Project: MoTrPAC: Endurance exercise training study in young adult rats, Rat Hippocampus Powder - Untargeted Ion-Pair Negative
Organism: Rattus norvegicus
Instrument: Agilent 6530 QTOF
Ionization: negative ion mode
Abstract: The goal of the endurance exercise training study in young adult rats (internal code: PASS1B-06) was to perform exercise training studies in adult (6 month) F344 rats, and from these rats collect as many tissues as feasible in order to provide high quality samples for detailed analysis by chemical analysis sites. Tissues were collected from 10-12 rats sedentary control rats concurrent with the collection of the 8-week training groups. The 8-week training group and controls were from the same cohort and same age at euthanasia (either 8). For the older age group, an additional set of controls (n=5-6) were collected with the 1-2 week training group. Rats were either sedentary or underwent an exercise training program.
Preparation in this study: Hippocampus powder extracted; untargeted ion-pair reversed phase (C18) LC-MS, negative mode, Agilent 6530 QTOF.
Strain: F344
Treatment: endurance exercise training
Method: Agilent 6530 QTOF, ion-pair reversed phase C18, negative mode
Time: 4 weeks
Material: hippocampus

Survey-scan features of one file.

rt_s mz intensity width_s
422 506.893 1.1e3 7
422 665.987 1.1e3 11
423 229.012 4.9e3 16
423 550.112 4.5e3 6
423 572.093 2.1e3 4
423 341.005 1.9e3 5
423 474.982 1.5e3 9
423 575.974 1.3e3 9
423 512.912 1.1e3 8
423 938.025 1.1e3 7
424 210.911 2.5e3 18
424 496.961 1.8e3 7
424 693.984 1.3e3 8
427 347.102 3.2e3 5
427 672.260 1.9e3 7
427 372.959 1.1e3 13
427 630.929 1.1e3 8
428 328.937 2.7e3 15
428 985.140 1.6e3 5
428 991.167 1.4e3 5
428 243.027 1.3e3 7
428 928.115 1.3e3 4
428 686.158 1.2e3 5
428 1042.049 1.1e3 8
429 1010.210 3.6e3 4
429 914.101 2.7e3 5
429 894.051 2.7e3 9
429 1086.134 2.1e3 13
429 818.058 2.0e3 10
429 930.053 1.9e3 6
429 908.073 1.9e3 7
429 856.098 1.7e3 13
429 178.019 1.2e3 5
430 963.157 4.9e3 8
430 468.129 3.6e3 7
430 686.089 1.5e3 11
430 178.885 1.5e3 24
430 812.044 1.5e3 13
430 603.048 1.3e3 13
430 559.026 1.2e3 9
430 1065.629 1.1e3 9
430 951.608 1.1e3 6
430 408.013 1.1e3 9
430 778.042 1.1e3 9
430 831.133 1.1e3 12
431 982.149 2.5e3 10
431 652.046 2.3e3 7
431 578.029 1.9e3 11
431 832.101 1.3e3 7
431 1132.108 1.2e3 8
431 864.124 1.1e3 7
431 666.111 1.1e3 5
432 576.030 4.2e3 11
432 698.078 3.8e3 10
432 601.078 3.5e3 6
432 1012.631 2.9e3 7
432 1064.624 2.2e3 7
432 612.070 1.9e3 9
432 700.076 1.6e3 10
432 655.995 1.2e3 6
432 971.188 1.2e3 9
432 657.990 1.1e3 18
433 820.090 2.5e3 10
433 1013.634 2.0e3 7
433 943.622 1.4e3 9
433 859.137 1.2e3 8
433 730.087 1.1e3 10
433 1072.130 1.1e3 8
433 319.043 1.1e3 9
434 638.025 3.9e3 11
434 665.109 3.7e3 9
434 1015.637 3.6e3 9
434 954.614 2.7e3 8
434 983.157 1.6e3 10
434 798.025 1.3e3 11
434 1023.622 1.2e3 7
435 720.054 4.6e3 12
435 196.028 2.4e3 7
435 726.041 2.4e3 9
435 952.137 2.1e3 9
435 766.085 1.7e3 11
435 802.035 1.6e3 9
435 842.073 1.5e3 11
435 826.107 1.4e3 9
435 752.095 1.2e3 11
435 788.124 1.1e3 5
436 726.100 2.5e3 11
436 809.155 2.0e3 9
436 823.625 1.7e3 4
436 802.025 1.4e3 11
436 674.336 1.3e3 6
436 880.033 1.3e3 12
436 1141.106 1.3e3 6
436 1178.162 1.0e3 4
437 747.081 5.0e3 9
437 259.023 3.8e3 11
437 508.109 2.1e3 7
437 1177.660 1.7e3 3
437 119.947 1.6e3 12
438 61.989 3.4e3 44
